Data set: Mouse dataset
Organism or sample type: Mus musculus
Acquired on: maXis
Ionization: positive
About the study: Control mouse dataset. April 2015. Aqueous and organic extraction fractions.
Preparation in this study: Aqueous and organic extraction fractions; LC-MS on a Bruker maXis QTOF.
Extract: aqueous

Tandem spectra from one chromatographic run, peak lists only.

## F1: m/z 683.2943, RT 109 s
683.2991: 0.27
680.3542: 0.09
665.2758: 0.14
623.0341: 0.22
622.0279: 1.00
619.9533: 0.09
540.0118: 0.08
525.2401: 0.08
518.2263: 0.10
482.1855: 0.09
379.1646: 0.10
375.1692: 0.11
325.1219: 0.10
216.0960: 0.10

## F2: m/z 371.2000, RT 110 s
342.0486: 0.14
271.1223: 0.15
242.1905: 0.14
228.0957: 0.14
187.1427: 0.19
175.1169: 0.18
159.1122: 0.16
158.0934: 0.18
156.0755: 1.00
141.0638: 0.21
124.0366: 0.19
120.0824: 0.21
113.0678: 0.15
110.0696: 0.31

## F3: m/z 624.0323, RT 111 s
622.0287: 1.00
558.0170: 0.05
540.0043: 0.14
477.9900: 0.05
475.9933: 0.04

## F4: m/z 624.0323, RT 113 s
624.0283: 0.04
622.0282: 1.00
558.0154: 0.05
540.0046: 0.11
477.9861: 0.05

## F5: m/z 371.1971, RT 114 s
302.1770: 0.16
297.9909: 0.17
292.1722: 0.16
284.1610: 0.18
270.9715: 0.17
187.1455: 0.39
159.1091: 0.19
156.0760: 1.00
147.1119: 0.17
143.1159: 0.22
136.0728: 0.16
113.0681: 0.17
111.0747: 0.23
110.0703: 0.51

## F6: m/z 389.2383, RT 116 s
345.2101: 0.19
301.1817: 0.18
245.0860: 0.19
244.1654: 1.00
238.1210: 0.18
226.1530: 0.19
195.0771: 0.21
184.0686: 0.36
171.1202: 0.19
159.1119: 0.49
147.1111: 0.27
129.1017: 0.29
118.0873: 0.20
110.0716: 0.21

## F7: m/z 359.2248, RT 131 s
341.2148: 0.25
244.1676: 0.30
244.0812: 0.20
200.1348: 0.36
197.1260: 0.19
187.1051: 0.20
184.1148: 0.24
183.1121: 1.00
182.1272: 0.60
159.1089: 0.29
155.1158: 0.21
138.0886: 0.28
136.0743: 0.19
129.1018: 0.26

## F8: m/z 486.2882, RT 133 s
486.2910: 0.17
381.2463: 0.34
369.2207: 0.18
320.0639: 0.17
295.1121: 0.19
219.1301: 0.23
215.1397: 0.36
197.1261: 0.20
187.1033: 0.28
169.1351: 0.18
169.0955: 1.00
159.1140: 0.20
145.0587: 0.16
141.1009: 0.19

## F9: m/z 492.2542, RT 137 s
243.1323: 0.33
231.0993: 0.58
217.1367: 1.00
201.1227: 0.27
197.1287: 0.36
175.1139: 0.28
173.0910: 0.32
172.1162: 0.47
166.0634: 0.28
161.0731: 0.27
129.1037: 0.42
112.0770: 0.34
110.0696: 0.30
102.0561: 0.25

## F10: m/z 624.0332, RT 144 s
624.0322: 0.03
622.0283: 1.00
558.0151: 0.05
540.0040: 0.13
477.9871: 0.05
475.9908: 0.04
393.9717: 0.03

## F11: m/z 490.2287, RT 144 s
272.1621: 0.22
272.1351: 0.18
240.1389: 0.20
231.0961: 0.53
230.0768: 0.20
215.1420: 0.18
203.1012: 1.00
185.1633: 0.23
175.1163: 0.20
173.1287: 0.21
171.1111: 0.18
140.0674: 0.21
136.0751: 0.22
129.0999: 0.30

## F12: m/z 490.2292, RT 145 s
343.2087: 0.24
255.1453: 0.33
231.0977: 0.49
230.0803: 0.41
203.1035: 0.45
183.1086: 0.20
177.0999: 0.27
175.1188: 0.40
173.0895: 0.20
161.0753: 0.18
158.0888: 0.20
140.0698: 0.22
129.1004: 0.22
120.0797: 1.00

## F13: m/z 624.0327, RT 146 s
622.0287: 1.00
558.0158: 0.04
540.0042: 0.12
477.9888: 0.05

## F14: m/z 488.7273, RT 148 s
458.2343: 0.13
359.1158: 0.09
344.2075: 0.09
343.2076: 0.37
288.0835: 0.13
276.1332: 0.14
272.1697: 0.15
255.1448: 0.51
191.1171: 0.10
177.1013: 0.17
175.1172: 0.15
129.0629: 0.12
121.0830: 0.10
120.0798: 1.00

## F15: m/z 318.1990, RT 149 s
227.1016: 0.16
220.1405: 0.12
199.1828: 0.17
187.1055: 0.10
175.1203: 0.13
174.1341: 0.11
173.1268: 1.00
159.1130: 0.37
156.0739: 0.13
129.1092: 0.12
129.0651: 0.14
128.1052: 0.12
120.0787: 0.12
110.0711: 0.25

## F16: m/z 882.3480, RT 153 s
882.3433: 0.90
777.3118: 0.12
759.2986: 0.12
648.2418: 0.15
634.2576: 0.16
633.2441: 0.14
591.2231: 0.14
543.2050: 0.14
477.1978: 0.26
476.1945: 1.00
407.1534: 0.19
301.1602: 0.12
284.1287: 0.14
227.1022: 0.29

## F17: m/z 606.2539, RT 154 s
345.1303: 0.27
344.1186: 0.86
327.0926: 0.34
318.1277: 0.74
316.1834: 0.62
310.0663: 0.32
229.0932: 0.35
212.0654: 0.49
195.0422: 0.27
185.0928: 0.27
184.0698: 0.31
183.1480: 1.00
181.0961: 0.51
136.0753: 0.78

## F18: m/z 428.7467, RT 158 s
340.1848: 0.31
287.1374: 0.25
269.1255: 0.25
215.1366: 0.40
183.1479: 0.30
175.1186: 0.48
173.0896: 1.00
171.1107: 0.27
169.0969: 0.43
145.0958: 0.53
130.0870: 0.26
129.1001: 0.27
120.0768: 0.29
110.0703: 0.32

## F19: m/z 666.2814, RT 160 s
656.2419: 0.20
622.0268: 1.00
528.1964: 0.29
488.1933: 0.19
404.1810: 0.21
378.1578: 0.19
360.1386: 0.20
258.1089: 0.31
240.0962: 0.36
233.1632: 0.35
231.0978: 0.48
203.1043: 0.38
189.1199: 0.28
147.0771: 0.19

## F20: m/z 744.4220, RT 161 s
744.4191: 0.57
727.4147: 0.36
655.3721: 0.49
549.3042: 0.44
414.2349: 0.40
398.2117: 0.36
379.2018: 0.35
343.2002: 0.69
313.1880: 0.49
272.1611: 0.55
242.1478: 1.00
197.1270: 0.37
129.1008: 0.45
126.0907: 0.71

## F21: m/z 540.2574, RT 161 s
473.2783: 0.41
278.1143: 0.20
255.1059: 0.20
244.1246: 0.24
201.1233: 0.19
200.1029: 0.30
184.0801: 0.25
183.0768: 0.38
175.1166: 0.22
167.0757: 0.20
159.0732: 0.22
136.0736: 1.00
133.0578: 0.23
129.1015: 0.29

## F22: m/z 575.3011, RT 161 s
389.1646: 0.29
333.2120: 0.24
304.1101: 0.19
235.1366: 0.21
234.1469: 0.27
217.0801: 0.38
214.1634: 0.22
213.1576: 0.28
199.0711: 0.19
189.0874: 0.19
187.1047: 0.36
185.1630: 1.00
169.1311: 0.24
120.0789: 0.23

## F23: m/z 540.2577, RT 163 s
473.2805: 0.59
408.1409: 0.38
360.1962: 0.37
326.1403: 0.35
247.1093: 0.38
233.0912: 0.37
201.1162: 0.51
200.1021: 0.54
183.0738: 1.00
175.1176: 0.36
166.0504: 0.38
155.0812: 0.39
136.0748: 0.88
110.0670: 0.33

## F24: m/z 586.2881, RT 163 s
586.2817: 0.42
323.1440: 0.26
316.1664: 0.23
315.1549: 0.27
305.1270: 0.21
303.1422: 0.28
297.1530: 0.24
266.1269: 0.36
249.0984: 0.26
155.0895: 0.30
147.1150: 0.21
129.1001: 0.55
116.0695: 0.29
110.0697: 1.00

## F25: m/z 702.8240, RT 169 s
694.8159: 0.51
636.7938: 0.40
554.2137: 0.40
475.1693: 0.39
460.1671: 0.56
344.1490: 0.39
326.1685: 0.62
287.1324: 0.46
242.1478: 0.70
230.1493: 0.42
213.0855: 1.00
185.0920: 0.76
167.0811: 0.45
129.1018: 0.94

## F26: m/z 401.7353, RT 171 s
344.1809: 0.19
233.1120: 0.25
187.1082: 0.32
187.0723: 0.21
186.1228: 0.90
175.1178: 0.32
169.0963: 0.78
159.1116: 1.00
156.0773: 0.21
141.1003: 0.34
129.1008: 0.25
127.0855: 0.40
124.0745: 0.24
115.9611: 0.22

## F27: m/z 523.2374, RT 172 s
467.1987: 0.24
466.6909: 0.32
441.1926: 0.27
377.1605: 0.27
346.0847: 0.44
263.1393: 0.27
262.1382: 0.35
211.1435: 0.39
201.1207: 0.29
183.1473: 1.00
143.1153: 0.23
130.0877: 0.22
129.1000: 0.43
120.0789: 0.62

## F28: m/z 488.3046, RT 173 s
303.0999: 0.78
242.1124: 0.68
227.1029: 0.82
226.1183: 0.63
215.1365: 0.85
199.1071: 0.81
189.0840: 0.69
175.1142: 0.93
174.0542: 0.64
156.0770: 0.71
143.1175: 0.72
136.0779: 0.68
110.0702: 0.60
102.0531: 1.00

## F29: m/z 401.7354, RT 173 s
286.1450: 0.38
229.1528: 0.42
217.0836: 0.42
186.1223: 0.97
173.1257: 0.41
169.0957: 0.43
159.1113: 1.00
152.0676: 0.52
147.1099: 0.37
143.1192: 0.36
141.0996: 0.47
129.0634: 0.37
127.0856: 0.49
110.0724: 0.37

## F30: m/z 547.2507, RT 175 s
276.1335: 0.35
272.1623: 0.24
272.1240: 0.36
260.1154: 0.19
259.1108: 0.35
258.1205: 0.32
230.1274: 0.26
215.1405: 0.18
201.0862: 0.51
187.0896: 0.26
173.1260: 0.19
173.0899: 0.45
159.0915: 1.00
132.0783: 0.25
